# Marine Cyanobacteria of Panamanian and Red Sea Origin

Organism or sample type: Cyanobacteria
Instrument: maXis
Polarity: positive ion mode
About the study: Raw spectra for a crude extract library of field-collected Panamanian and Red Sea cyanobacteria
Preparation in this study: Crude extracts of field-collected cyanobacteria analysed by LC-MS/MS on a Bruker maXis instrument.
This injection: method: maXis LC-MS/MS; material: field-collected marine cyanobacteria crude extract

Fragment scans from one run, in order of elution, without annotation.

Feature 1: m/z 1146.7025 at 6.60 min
"m/z (Th)","Int."
"412.280","70"
"606.370","88"
"1127.697","101"
"1140.680","72"
"1141.490","70"
"1141.693","512"
"1142.703","606"
"1143.705","406"
"1144.694","191"
"1146.713","999"

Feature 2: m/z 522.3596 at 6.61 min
"m/z (Th)","Int."
"186.115","650"
"253.183","340"
"366.245","364"
"434.242","378"
"435.253","824"
"436.256","388"
"437.227","713"
"495.280","475"
"496.249","354"
"507.279","999"

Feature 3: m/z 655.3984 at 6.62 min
"m/z (Th)","Int."
"100.111","586"
"170.117","94"
"198.111","64"
"250.177","71"
"312.203","63"
"315.230","67"
"343.221","100"
"644.414","80"
"644.905","60"
"655.404","999"

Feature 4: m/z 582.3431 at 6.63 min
"m/z (Th)","Int."
"186.112","432"
"281.189","299"
"494.279","284"
"495.283","327"
"496.280","422"
"578.831","264"
"579.337","542"
"579.839","999"
"580.340","567"
"580.837","491"

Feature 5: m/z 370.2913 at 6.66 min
"m/z (Th)","Int."
"152.052","191"
"181.094","198"
"192.176","205"
"292.263","713"
"310.275","696"
"311.274","317"
"328.290","174"
"340.746","211"
"345.219","174"
"352.286","999"

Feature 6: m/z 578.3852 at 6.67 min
"m/z (Th)","Int."
"186.112","999"
"281.184","239"
"494.777","230"
"495.281","419"
"495.785","291"
"496.281","316"
"496.774","204"
"574.865","215"
"576.362","183"
"576.406","348"

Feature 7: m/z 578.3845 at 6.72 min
"m/z (Th)","Int."
"168.101","452"
"186.112","623"
"494.285","407"
"494.785","452"
"495.278","999"
"495.786","359"
"496.777","379"
"574.856","399"
"575.366","381"
"576.407","549"

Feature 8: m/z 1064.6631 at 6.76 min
"m/z (Th)","Int."
"123.076","25"
"253.170","27"
"395.257","29"
"540.339","26"
"540.826","22"
"547.836","20"
"1043.682","52"
"1044.679","32"
"1045.685","28"
"1064.671","999"

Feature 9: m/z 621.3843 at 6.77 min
"m/z (Th)","Int."
"152.894","591"
"165.089","479"
"233.188","428"
"250.173","479"
"269.187","581"
"277.216","988"
"442.921","683"
"579.386","999"
"603.418","774"
"618.169","591"

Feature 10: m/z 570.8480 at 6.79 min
"m/z (Th)","Int."
"158.116","72"
"168.102","73"
"186.113","159"
"281.186","70"
"346.204","60"
"380.237","91"
"394.735","54"
"415.754","60"
"520.824","62"
"570.852","999"

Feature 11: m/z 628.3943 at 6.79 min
"m/z (Th)","Int."
"547.307","50"
"576.328","90"
"581.391","50"
"585.263","52"
"597.274","53"
"598.261","121"
"625.253","55"
"625.390","999"
"626.120","60"
"626.394","767"

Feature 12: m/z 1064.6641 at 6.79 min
"m/z (Th)","Int."
"114.054","18"
"327.223","19"
"395.260","18"
"541.323","41"
"550.367","21"
"1042.679","18"
"1043.693","57"
"1044.699","33"
"1060.725","20"
"1064.670","999"

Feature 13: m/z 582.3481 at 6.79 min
"m/z (Th)","Int."
"168.102","485"
"186.112","785"
"412.276","401"
"413.290","331"
"495.283","461"
"554.187","348"
"578.842","746"
"579.836","693"
"580.336","908"
"580.838","999"

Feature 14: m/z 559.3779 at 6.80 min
"m/z (Th)","Int."
"158.117","206"
"186.112","999"
"283.201","104"
"376.220","86"
"386.748","90"
"412.279","469"
"413.285","128"
"478.315","462"
"478.815","234"
"557.319","94"

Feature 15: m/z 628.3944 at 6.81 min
"m/z (Th)","Int."
"347.246","24"
"409.292","27"
"421.248","22"
"432.187","26"
"450.360","23"
"576.330","35"
"623.439","22"
"625.393","999"
"626.395","737"
"628.401","69"

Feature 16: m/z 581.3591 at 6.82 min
"m/z (Th)","Int."
"158.114","67"
"168.100","52"
"186.112","77"
"412.281","58"
"495.286","129"
"495.789","75"
"578.844","63"
"579.335","77"
"579.839","80"
"581.366","999"

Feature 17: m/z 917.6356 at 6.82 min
"m/z (Th)","Int."
"176.139","674"
"189.125","674"
"195.142","674"
"311.199","720"
"449.273","674"
"540.820","779"
"547.834","732"
"570.846","999"
"579.394","825"
"917.643","674"

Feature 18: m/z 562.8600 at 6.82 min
"m/z (Th)","Int."
"158.116","176"
"186.112","999"
"187.114","147"
"412.281","596"
"413.278","261"
"413.777","140"
"478.312","612"
"478.815","282"
"547.349","122"
"562.860","313"

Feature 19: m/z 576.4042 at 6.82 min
"m/z (Th)","Int."
"133.087","161"
"186.112","168"
"233.190","182"
"338.196","157"
"559.383","302"
"572.850","167"
"573.861","999"
"574.360","756"
"574.856","270"
"576.410","639"

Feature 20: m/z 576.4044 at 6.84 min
"m/z (Th)","Int."
"186.112","207"
"495.281","131"
"496.285","193"
"559.383","313"
"560.392","115"
"572.847","119"
"573.860","700"
"574.363","505"
"574.858","279"
"576.410","999"

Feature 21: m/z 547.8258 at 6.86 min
"m/z (Th)","Int."
"158.117","78"
"183.150","105"
"186.113","680"
"211.145","121"
"296.196","91"
"338.245","178"
"412.281","999"
"413.284","133"
"522.365","130"
"547.831","339"

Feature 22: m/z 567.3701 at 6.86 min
"m/z (Th)","Int."
"158.114","299"
"186.112","999"
"187.114","451"
"321.146","251"
"330.212","505"
"330.712","362"
"344.212","308"
"366.238","362"
"414.273","289"
"479.309","327"

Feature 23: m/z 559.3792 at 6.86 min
"m/z (Th)","Int."
"158.118","190"
"186.111","999"
"233.189","196"
"277.213","147"
"412.280","574"
"413.773","135"
"478.312","353"
"556.318","125"
"556.813","275"
"559.385","199"

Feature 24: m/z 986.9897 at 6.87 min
"m/z (Th)","Int."
"343.223","160"
"438.297","280"
"535.348","199"
"567.378","230"
"598.166","202"
"600.168","155"
"657.186","128"
"685.177","999"
"686.175","419"
"687.175","245"

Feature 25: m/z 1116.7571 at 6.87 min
"m/z (Th)","Int."
"186.112","132"
"412.278","999"
"413.284","167"
"426.294","133"
"578.392","257"
"579.397","115"
"691.480","156"
"749.518","211"
"1102.747","378"
"1103.751","120"

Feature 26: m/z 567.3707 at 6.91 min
"m/z (Th)","Int."
"158.117","358"
"186.109","999"
"296.685","389"
"330.211","559"
"365.728","476"
"376.747","362"
"410.193","358"
"411.214","393"
"564.371","425"
"564.856","374"

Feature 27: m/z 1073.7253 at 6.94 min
"m/z (Th)","Int."
"282.181","138"
"283.200","163"
"395.264","289"
"547.829","339"
"548.326","225"
"549.364","168"
"662.450","277"
"1056.707","999"
"1057.710","792"
"1058.705","295"

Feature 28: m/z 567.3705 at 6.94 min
"m/z (Th)","Int."
"168.101","999"
"186.112","774"
"281.183","554"
"296.181","877"
"330.216","957"
"344.208","688"
"413.278","615"
"414.270","560"
"415.754","524"
"564.361","542"

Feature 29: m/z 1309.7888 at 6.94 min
"m/z (Th)","Int."
"307.190","49"
"598.184","48"
"617.263","63"
"1140.709","42"
"1224.742","187"
"1225.739","75"
"1304.826","76"
"1309.800","999"

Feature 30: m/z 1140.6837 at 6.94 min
"m/z (Th)","Int."
"943.601","64"
"1078.688","63"
"1079.678","94"
"1094.669","144"
"1095.657","122"
"1096.641","66"
"1136.636","69"
"1137.663","75"
"1138.752","200"
"1140.697","999"
